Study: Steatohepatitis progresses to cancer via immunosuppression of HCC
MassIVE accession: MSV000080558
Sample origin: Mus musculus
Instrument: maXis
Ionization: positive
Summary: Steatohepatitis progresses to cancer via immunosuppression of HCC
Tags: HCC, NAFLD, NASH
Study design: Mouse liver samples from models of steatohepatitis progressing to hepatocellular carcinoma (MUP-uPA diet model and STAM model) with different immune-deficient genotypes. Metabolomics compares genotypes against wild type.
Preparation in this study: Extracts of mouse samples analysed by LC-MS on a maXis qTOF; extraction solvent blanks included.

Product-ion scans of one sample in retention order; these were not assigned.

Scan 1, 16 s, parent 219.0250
# mass/charge,abundance
219.0258,100
149.9919,28
90.9766,14
174.0168,9
82.9429,6
84.0821,6
177.0512,6
201.0655,6
143.9971,6
172.0221,6
145.1036,5
178.0552,5
203.0382,5
133.0612,5
162.0307,4
138.0511,4
192.0107,4

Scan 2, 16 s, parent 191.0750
# mass/charge,abundance
191.0748,100
122.9241,50
174.0120,37
174.9970,24
124.9225,14
174.0425,11
135.9771,8
105.9616,7
106.9480,7
122.8936,7
114.8949,5
105.1129,4

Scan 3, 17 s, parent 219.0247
# mass/charge,abundance
219.0255,100
149.9948,13
129.0075,8
201.0248,8
104.1068,7
76.8877,6
116.0747,6
159.0587,6
105.1087,6
203.1107,6
147.1081,6
90.9756,5
151.0005,5
131.0859,5
177.0577,5
147.0156,5
143.9972,4
154.0153,4
130.0857,4
105.0005,4
129.0452,4
151.9910,4
134.0186,3

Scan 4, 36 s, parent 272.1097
# mass/charge,abundance
155.0824,100
132.1041,96
137.0285,64
256.1000,62
158.9587,56
136.0757,52
114.0906,50
204.9879,50
229.1372,48
125.0213,46
161.0699,46
184.0220,46
242.1275,46
111.0721,42
255.0048,42
257.2651,40
255.1288,36
138.0498,34
158.0898,32
226.0697,32
100.0731,30
157.1057,30
173.0920,30
140.0322,28
228.9473,26

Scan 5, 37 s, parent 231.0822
# mass/charge,abundance
231.0828,100
86.0974,26
100.0761,16
120.0816,16
215.1040,15
173.0522,13
141.0639,12
132.1024,10
87.1042,7
167.0150,7
112.0525,6
198.0765,6
207.0087,6
130.0482,6
212.1225,4

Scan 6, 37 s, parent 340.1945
# mass/charge,abundance
132.1006,100
86.0976,13
155.0388,7
278.0246,7
166.0863,6
176.0966,6
243.1380,6
338.1917,6
329.2000,5
337.1180,5
313.2186,4
228.1298,4
183.9765,4
215.7800,4
234.0554,4
332.2422,4
228.0733,4
131.0042,4
261.1364,4
289.0791,4
246.0760,4
188.9973,4
266.0656,4
270.9914,4
87.0970,3
167.0708,3
276.0095,3
303.1222,3

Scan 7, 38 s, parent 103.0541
# mass/charge,abundance
103.0538,100
79.0177,21
88.0234,19
84.9607,14

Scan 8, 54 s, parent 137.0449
# mass/charge,abundance
137.0445,100
97.9677,3
78.9852,2

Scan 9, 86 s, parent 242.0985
# mass/charge,abundance
242.0972,100
127.0487,49
128.0555,24
226.9878,23
203.0497,14
102.0376,13
203.0151,13
81.0358,12
183.1096,10
141.1044,10
206.9569,10
235.1095,10
237.0063,10
117.0493,9
152.9522,9
166.0879,7
197.1272,7

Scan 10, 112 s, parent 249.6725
# mass/charge,abundance
185.0727,100
86.0975,84
175.1183,49
231.0746,42
248.1032,35
248.1370,25
232.0948,20
130.0661,19
130.0855,18
186.0723,17
121.0875,16
136.0772,16
240.1381,16
132.0795,15
137.0587,15
200.1805,15
232.0543,15
207.1015,13
221.1044,13
143.0416,12
110.0686,12
159.0928,11
202.0929,11
227.1782,11
135.0788,11
215.0881,11
138.0506,10
109.9169,10

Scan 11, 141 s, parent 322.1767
# mass/charge,abundance
322.1790,100
136.0733,25
86.0976,24
177.1051,19
294.1821,19
166.0856,17
305.2082,16
129.1007,15
157.0958,15
285.1794,15
84.0812,14
110.0709,13
201.1202,13
320.1853,13
120.0799,12
181.1335,12
287.2015,12
222.0728,11
143.0801,10
129.0672,10
227.1453,10
291.1285,10
215.1796,9
317.1693,9
320.1479,9
303.1940,9
130.0839,9
93.0721,8

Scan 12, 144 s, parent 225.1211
# mass/charge,abundance
101.0616,100
142.9756,64
132.0087,63
148.0372,63
177.9799,63
120.0853,61
211.1153,58
191.1139,56
136.0741,47
166.0356,47
179.1588,47
134.9934,42
139.0334,42
145.0707,42
157.0581,42
190.0443,41
123.0945,39
141.9598,39
173.0551,39
164.0831,37
178.0777,37
181.0723,37
214.0471,37
121.0744,36
209.1002,36
84.0808,34
126.0545,34
102.0530,32

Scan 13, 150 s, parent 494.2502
# mass/charge,abundance
494.2488,100
116.0702,21
196.0944,20
213.1249,19
333.1779,19
492.2314,18
214.1089,18
379.1833,17
175.1197,16
215.1409,15
178.0896,14
183.1521,14
120.0794,14
86.0975,14
279.1310,13
313.1722,12
363.2059,12
491.2208,11
297.1571,10
492.2902,10
219.1106,10
376.2243,9
411.1573,9
476.2447,8
101.0699,8
201.1335,8
436.2278,8
247.1472,8

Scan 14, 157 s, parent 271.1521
# mass/charge,abundance
271.1490,100
86.0968,27
116.0654,22
181.1072,20
143.1195,17
145.1060,17
229.0538,16
227.1784,14
102.0593,14
157.1346,13
190.0985,13
136.0730,12
232.0992,12
196.0945,12
106.0625,11
131.0834,11
155.0720,11
115.0574,10
167.0433,10
170.0994,10
195.1460,10
124.0400,10
227.1170,10
229.1473,10
179.1021,10
199.1437,10
110.0705,9
135.1162,9

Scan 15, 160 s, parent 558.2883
# mass/charge,abundance
558.2877,100
556.2709,23
461.2343,16
199.1101,13
215.1361,13
147.1126,12
426.2120,11
555.2772,10
136.0731,10
415.1920,10
364.1846,10
555.3280,10
556.2066,10
120.0832,9
556.3382,9
191.1193,9
455.1746,9
161.0896,9
379.2011,9
86.0972,8
293.1383,8
238.1306,8
318.1872,8
367.1943,8
440.2449,8
545.7906,8
156.0744,8
203.0825,7

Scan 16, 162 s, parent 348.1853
# mass/charge,abundance
265.1564,100
283.1658,82
266.1147,61
329.1743,61
86.0976,60
311.1599,48
287.2000,43
187.1127,41
146.0569,40
346.2010,39
286.1437,37
209.1327,37
239.1410,36
185.0723,34
211.1119,32
294.1124,31
333.2068,31
145.0456,30
305.2120,29
251.1758,29
137.0636,27
160.1323,27
207.1109,27
223.1436,27
267.1655,27
287.1384,25
276.1035,25
157.1000,25

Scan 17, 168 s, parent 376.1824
# mass/charge,abundance
376.1837,100
86.0984,16
215.1363,11
374.2133,10
233.1255,8
120.0806,8
175.1166,7
279.1284,6
181.1374,6
166.0510,6
374.6725,6
267.1290,5
291.1937,5
309.1284,5
147.1088,5
374.1258,5
214.1375,5
84.0823,5
263.1360,5
136.0648,5
268.1729,5
301.1670,5
179.0665,4
227.0873,4
245.1784,4
110.0723,4
216.1102,4
321.2019,4

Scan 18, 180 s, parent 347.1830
# mass/charge,abundance
347.1783,100
269.1875,43
86.0964,42
285.1860,29
120.0813,23
228.1338,23
329.1722,21
345.1780,20
197.1364,19
173.1294,18
330.1749,18
330.2030,18
95.0862,18
328.1828,18
157.0990,17
267.1752,17
345.2074,17
145.0986,16
247.1497,16
187.1030,15
119.0832,15
198.0859,15
154.0731,15
312.1926,15
198.0724,14
199.1034,14
237.1504,14
211.1049,13

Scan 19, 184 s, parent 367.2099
# mass/charge,abundance
367.2060,100
86.0972,48
347.1823,35
166.0923,30
209.1333,29
253.1545,28
183.1104,27
349.1910,26
365.2106,26
331.1831,25
213.1227,23
199.1823,22
110.0697,21
185.0934,21
291.1566,20
348.1917,20
157.0940,19
229.1284,19
159.1168,19
365.1398,19
252.1757,18
116.0532,17
221.1266,17
225.1607,17
181.0914,17
118.8494,17
273.1552,17
347.2312,17

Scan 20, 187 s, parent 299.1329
# mass/charge,abundance
219.1364,100
281.1163,38
178.0983,32
189.1265,32
283.1568,31
177.0897,27
163.0703,19
265.1385,17
86.0954,13
247.1317,12
263.1279,12
261.1903,11
179.0645,11
143.8946,10
110.0709,10
205.0838,10
133.0551,10
180.0972,10
107.0483,9
294.1870,9
243.1183,9
145.0650,9
193.0917,9
138.0909,8
187.0719,8
159.1237,8
125.0969,8
194.1277,8

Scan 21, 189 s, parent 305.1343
# mass/charge,abundance
305.1352,100
180.1007,47
303.1673,8
124.0748,7
287.1289,7
86.0969,6
116.0738,6
159.1131,5
271.2059,5
181.1020,5
229.1964,4
303.1360,4
121.0885,4
147.1143,4
120.0786,3
138.0911,3
191.1046,3
253.1491,3
189.1258,3
173.0998,3
173.1370,3
145.1017,3
289.2014,2
112.0886,2
209.1144,2
185.1663,2
266.1317,2
206.8912,2

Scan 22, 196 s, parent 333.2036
# mass/charge,abundance
333.2047,100
331.1928,46
95.0866,32
315.1997,31
120.0785,30
119.0864,29
159.1187,27
267.1683,26
269.1919,25
166.0876,24
287.1898,23
223.0972,21
286.1010,21
274.1642,21
143.0753,21
289.2108,21
295.1577,21
121.0980,20
180.1040,20
285.1915,19
191.1054,16
270.1917,16
167.1026,16
314.1038,16
132.0968,15
331.1566,15
171.1131,15
303.1079,14

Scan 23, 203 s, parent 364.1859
# mass/charge,abundance
336.1908,100
299.1599,28
347.1837,28
292.1993,28
218.1173,24
285.1799,22
120.0813,21
349.1818,21
246.1166,20
329.1742,19
362.6807,18
221.1287,18
309.2007,18
320.1897,18
283.1649,17
167.0812,17
201.1223,16
337.1932,16
145.1005,15
245.1537,15
362.2587,15
151.1091,15
223.1355,15
239.1320,15
263.1655,14
125.0944,14
199.1750,14
189.1579,13

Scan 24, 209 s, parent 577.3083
# mass/charge,abundance
333.1768,100
236.1257,20
334.1818,17
120.0801,13
577.3062,12
575.3367,11
129.1024,10
201.1239,7
567.8060,7
574.2751,7
136.0730,6
199.1086,6
229.1032,6
265.1443,6
393.6990,6
517.7460,5
575.8066,5
86.1005,5
394.2013,5
461.2308,5
230.1113,5
217.1315,5
227.1017,5
517.2458,5
169.0750,5
211.0764,5
231.1098,5
311.1928,5

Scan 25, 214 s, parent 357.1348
# mass/charge,abundance
275.1624,100
229.1564,34
357.1358,17
276.1667,15
230.1628,8
215.1393,8
173.0957,8
211.1485,8
171.1144,5
147.1153,4
201.1257,4
257.1512,3
342.1714,3
135.0815,3
203.1086,3
323.1779,2
337.1871,2
131.0865,2
143.0837,2
321.1644,2
169.0951,2
243.0774,2
163.0694,2
151.0767,2
355.1219,2
297.1884,2
339.2225,2
136.0611,2

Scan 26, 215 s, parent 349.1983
# mass/charge,abundance
349.2014,100
347.1819,45
331.1855,45
283.1644,37
157.1047,34
347.2231,34
285.1833,33
271.1674,29
293.2039,29
145.0641,28
301.1758,28
303.1861,26
131.0843,25
315.1889,24
161.0937,23
251.1462,23
147.0806,23
265.1547,23
255.1993,22
95.0844,21
181.1174,21
97.1013,20
147.1117,20
257.1166,20
109.1009,20
159.1135,20
120.0817,19
145.0970,18

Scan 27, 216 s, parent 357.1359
# mass/charge,abundance
275.1618,100
229.1559,54
276.1648,38
357.1357,27
125.0970,10
136.0589,9
171.1156,9
230.1591,8
217.1230,7
321.1653,6
169.0976,6
151.0734,6
355.1230,6
159.1126,6
281.1182,6
123.0791,5
187.1474,5
213.1608,5
355.1754,5
147.1138,5
97.0637,4
157.1048,4
309.1685,4
215.1376,4
131.0852,4
147.0795,4
185.1340,4
339.2192,4

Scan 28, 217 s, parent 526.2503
# mass/charge,abundance
150.0581,100
279.2303,22
213.1184,21
180.1015,17
133.0306,15
116.0676,13
197.1247,8
86.0992,8
511.2433,8
159.1189,7
297.1607,7
411.1989,7
397.2297,6
524.2333,6
209.0559,6
261.1874,6
513.9035,6
314.1909,6
446.2915,6
310.1436,6
344.6784,6
213.1562,6
339.2298,6
97.0658,6
187.0693,6
221.0918,6
312.1370,6
331.1391,6

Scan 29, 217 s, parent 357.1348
# mass/charge,abundance
275.1630,100
229.1568,59
230.1620,22
276.1671,21
211.1473,13
215.1421,11
355.2035,10
355.1674,9
136.0615,9
337.1631,9
296.1701,9
247.1355,8
187.1465,8
169.0823,8
145.1046,7
213.1514,7
260.1388,7
307.1940,7
129.1005,6
149.0936,6
259.1765,6
211.1175,6
337.1140,6
282.7394,6
339.1835,6
295.1180,5
319.1549,5
161.0548,5

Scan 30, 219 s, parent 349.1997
# mass/charge,abundance
349.1977,100
331.1830,68
347.2199,63
283.1645,62
185.1297,48
293.2044,46
347.1840,46
347.1490,45
301.1768,40
329.1716,39
147.0821,38
147.1160,37
123.0810,36
145.1012,36
315.1890,36
332.1996,33
120.0795,31
243.1745,30
157.1053,29
145.0651,28
314.1785,28
137.1391,27
233.1080,27
237.1560,27
333.1720,26
161.1338,25
231.1315,25
304.1949,25

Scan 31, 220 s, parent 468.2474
# mass/charge,abundance
344.1721,100
468.2461,98
285.1564,46
343.1665,23
466.2234,21
156.0765,16
345.1707,16
86.0965,16
211.1221,13
295.2256,11
388.2113,9
452.2130,9
136.0829,8
466.2849,8
147.1192,7
432.1823,7
212.1281,7
173.1370,7
450.2447,7
159.1174,7
271.2033,6
431.3138,6
271.1408,6
171.1142,6
269.1286,6
449.1859,6
406.2269,6
203.1354,6

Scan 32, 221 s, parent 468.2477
# mass/charge,abundance
468.2515,100
344.1717,96
345.1751,37
285.1584,30
86.0965,23
156.0768,20
295.2225,16
466.2510,15
447.3229,14
343.1605,13
189.1115,11
288.1938,11
125.0950,11
211.1215,11
271.2043,10
157.1031,10
173.1320,10
346.1774,10
168.1038,9
306.2086,9
225.1379,9
223.1511,8
449.1776,8
207.1089,8
448.2943,8
161.0910,7
166.0843,7
287.1812,7

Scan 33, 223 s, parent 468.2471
# mass/charge,abundance
468.2514,100
344.1723,93
285.1561,22
277.2177,20
343.1606,20
345.1800,19
86.0973,17
270.1301,16
211.1208,15
466.1806,15
156.0762,13
466.2857,11
365.1607,11
465.2636,11
185.1256,10
466.2379,10
130.0684,10
179.0956,10
180.1014,9
283.1434,9
431.3049,9
120.0790,9
229.1176,8
295.2321,8
87.0985,8
136.0692,8
173.1117,7
286.1608,7

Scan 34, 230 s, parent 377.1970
# mass/charge,abundance
277.2172,100
189.1169,55
375.2109,53
295.2219,50
278.2178,44
179.1418,39
209.1153,38
241.1942,37
375.3682,33
151.1104,26
144.0900,25
99.0823,24
250.1089,22
265.2119,20
161.1273,20
362.1870,20
371.1988,20
321.8574,19
213.0889,18
253.2104,18
355.7209,18
359.2060,18
145.0979,18
193.0905,17
357.1875,17
361.2222,16
95.0855,16
333.1152,16

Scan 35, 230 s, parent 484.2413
# mass/charge,abundance
359.1593,100
484.2440,49
269.1234,14
482.2947,11
203.0436,11
304.1638,8
481.2850,7
227.1768,7
269.1803,7
438.2943,7
277.1309,7
185.1285,6
278.1142,6
133.0638,6
482.2428,6
180.0999,6
345.1390,5
446.2014,5
86.0975,5
173.1273,5
227.1143,5
316.1398,5
463.5008,5
466.2917,5
281.0445,5
286.0880,5
361.1842,5
305.1832,5

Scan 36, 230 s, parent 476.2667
# mass/charge,abundance
130.0493,100
451.1682,52
476.2689,27
473.2578,25
351.1801,23
116.0699,20
369.1946,19
474.2523,19
474.2841,18
247.0878,15
161.0959,13
401.1956,13
433.1590,13
216.1156,12
245.1025,12
271.1189,12
86.1023,12
300.2034,11
249.0519,11
333.1712,11
352.1880,11
167.0904,10
329.2157,10
223.1065,10
169.0969,10
410.2101,10
255.1793,10
284.1610,10

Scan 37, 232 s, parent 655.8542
# mass/charge,abundance
655.8464,100
173.1275,82
201.1226,54
129.0979,32
367.1507,31
461.2337,29
363.1739,28
157.1358,25
145.0953,24
174.1294,24
319.1635,23
582.5842,23
209.1303,23
640.3605,23
235.1089,22
260.1913,22
369.2372,22
239.1270,22
270.1086,22
159.0890,21
436.8989,21
302.1499,21
387.1227,21
653.2819,21
526.5201,21
537.2703,21
654.3434,21
328.1172,20

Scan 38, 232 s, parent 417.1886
# mass/charge,abundance
294.1337,100
319.2277,52
335.2171,28
415.1509,23
189.1265,19
215.1381,19
180.0997,19
233.1644,19
221.0435,18
285.2098,17
149.0956,17
211.1364,17
317.2049,16
399.2303,16
415.2123,15
213.1625,14
122.9131,13
251.1696,13
381.2244,13
254.0454,13
186.0253,12
255.1579,12
389.1836,12
257.1774,12
295.1407,12
305.1725,12
307.2043,12
370.2275,12

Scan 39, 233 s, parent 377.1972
# mass/charge,abundance
277.2159,100
375.2112,93
295.2271,52
359.1813,46
221.1292,37
161.1307,36
189.1155,36
125.0952,36
278.2245,34
151.1098,31
255.1135,27
99.0782,25
179.1361,25
129.0710,24
179.1168,24
339.2212,24
296.2262,23
315.1935,23
341.2059,23
293.1382,23
331.1363,22
358.2124,21
143.1159,21
212.1032,21
253.1944,21
343.1971,21
141.9725,20
339.6678,20

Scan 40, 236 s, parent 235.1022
# mass/charge,abundance
172.0813,100
194.0755,43
203.0825,43
181.0855,36
185.0683,23
163.0763,21
180.0769,14
211.1105,14
153.0574,13
193.0558,11
215.0936,10
154.0662,10
213.1289,9
113.9653,9
189.0849,9
149.0518,8
175.0242,8
172.0398,7
192.0918,7
188.0809,7
97.9925,6
212.1126,6
207.1237,6
187.1126,6
212.0860,6
171.0728,5
224.0943,5
170.1143,5

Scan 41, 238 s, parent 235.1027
# mass/charge,abundance
194.0773,100
172.0826,100
203.0813,42
163.0729,38
185.0732,37
224.0983,37
180.0800,32
157.1011,31
153.0523,28
213.1234,27
182.1019,24
211.1105,22
181.0875,22
173.0889,20
154.0745,17
201.0430,16
161.0910,14
211.0881,14
175.1097,14
198.0849,14
172.0559,13
190.0915,13
193.0335,12
196.1146,12
183.1118,12
188.1155,11
226.1730,11
212.7995,10

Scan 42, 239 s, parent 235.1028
# mass/charge,abundance
172.0826,100
203.0820,89
194.0774,64
181.0884,59
185.0714,57
180.0780,34
192.0924,30
212.0902,28
189.0822,24
190.0909,24
224.0978,22
153.0537,19
163.0788,18
158.0490,18
184.0868,17
161.0522,16
195.1164,15
170.0576,14
215.0897,14
82.9488,13
171.0736,13
162.0662,13
169.1013,11
142.0753,11
110.0657,10
205.1206,10
146.9945,10
167.0828,10

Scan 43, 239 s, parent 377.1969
# mass/charge,abundance
277.2143,100
295.2228,86
179.1430,46
163.1091,37
209.1111,28
317.2029,25
161.1305,22
375.2202,20
191.1105,20
245.1401,19
151.1100,19
95.0870,18
216.1258,17
195.1178,17
358.1733,16
357.1701,16
161.0948,14
227.1246,14
121.1001,13
135.0785,13
147.1165,13
109.0624,13
181.1194,13
210.1127,13
375.1671,13
131.0853,13
182.1228,13
133.0996,12

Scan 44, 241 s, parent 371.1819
# mass/charge,abundance
371.1815,100
369.2131,22
305.0908,15
219.1759,13
297.0916,13
287.1923,12
183.1118,12
337.2341,12
197.1302,12
181.1011,12
225.1617,12
185.1330,11
351.2046,11
161.0856,11
123.0404,10
334.2058,10
317.2079,10
121.0978,10
253.1485,10
352.1537,9
352.2182,9
211.1729,9
187.1498,8
355.1711,8
95.0514,8
145.0976,8
184.1210,8
210.1331,8

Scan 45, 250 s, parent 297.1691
# mass/charge,abundance
297.1721,100
126.0897,66
285.1628,56
295.2387,52
225.1307,46
269.1335,37
283.1396,36
209.1038,35
295.1998,34
277.2057,33
148.1210,29
295.1500,29
124.0752,25
136.0769,25
145.0965,24
242.1727,23
270.2408,21
274.1316,20
125.0819,19
235.1653,19
161.0595,18
264.1036,18
149.0913,17
193.1002,17
263.1443,16
281.1813,16
172.1141,15
121.0859,15

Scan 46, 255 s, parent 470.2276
# mass/charge,abundance
345.1432,100
468.2471,97
470.2273,51
156.0759,29
346.1476,28
285.1834,19
131.0861,11
422.2425,10
317.1486,8
110.0704,6
281.1279,6
133.1013,6
286.1865,5
267.1099,4
180.1015,4
239.1172,4
467.2852,3
423.2392,3
157.1009,3
213.1357,3
347.1565,3
239.1781,2
139.0504,2
157.0816,2
318.1488,2
282.1319,2
138.0575,2
224.1521,2

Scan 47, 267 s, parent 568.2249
# mass/charge,abundance
545.2088,100
527.1984,54
411.2179,44
429.2306,29
447.2405,25
546.2098,20
393.2106,15
465.2488,8
412.2232,8
545.1539,8
547.2090,8
509.1848,7
528.2049,6
373.2713,5
448.2472,5
529.1993,5
355.2573,5
491.1704,4
430.2362,4
510.1881,4
527.1431,4
543.1930,4
548.2029,3
328.9391,3
374.2760,3
394.2094,2
427.2277,2
492.1776,2

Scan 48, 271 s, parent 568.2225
# mass/charge,abundance
545.2079,100
527.1976,74
411.2193,61
429.2301,30
393.2094,25
447.2424,25
546.2082,21
528.2011,17
412.2215,16
430.2345,14
465.2498,11
509.1861,11
547.2056,7
355.2595,7
448.2462,6
394.2051,4
545.1349,4
491.1764,4
529.1889,4
373.2697,3
563.2213,3
566.3394,3
356.2614,3
510.1830,3
431.2307,3
466.2478,3
531.1963,2
337.2473,2

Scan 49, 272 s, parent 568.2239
# mass/charge,abundance
545.2077,100
527.1982,58
411.2174,52
429.2286,38
447.2409,23
412.2230,20
393.2099,19
546.2093,17
528.2018,16
509.1883,12
465.2526,11
547.2112,9
430.2375,8
448.2439,7
394.2110,7
529.1953,7
373.2719,5
563.2094,4
466.2488,4
449.2427,4
355.2541,3
530.2047,3
470.2714,3
510.1911,3
339.1646,3
415.2089,2
491.1732,2
413.2254,2

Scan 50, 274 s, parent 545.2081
# mass/charge,abundance
429.2958,100
545.2092,55
429.2322,43
411.2227,27
427.1942,27
430.2394,26
393.2108,25
527.2036,25
430.2919,24
180.1025,23
355.2637,22
200.1635,20
543.1630,18
528.2057,18
356.2694,17
291.1429,17
411.2859,16
236.1742,16
412.2243,14
447.2315,13
173.0964,13
250.1914,13
227.1804,12
243.1288,12
271.2026,12
348.2818,12
431.3034,12
159.1107,12

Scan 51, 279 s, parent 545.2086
# mass/charge,abundance
429.2969,100
545.2048,32
411.2863,20
430.3021,20
527.1955,18
355.2665,13
543.1777,10
299.1718,9
373.2645,9
374.2710,8
543.3370,7
412.2209,7
393.2085,7
356.2674,6
125.0938,6
199.1478,6
429.2238,6
297.1576,6
490.2998,5
169.0990,5
156.8167,5
221.1038,5
121.0999,4
157.0982,4
465.2368,4
534.7477,4
128.0651,4
507.3391,4
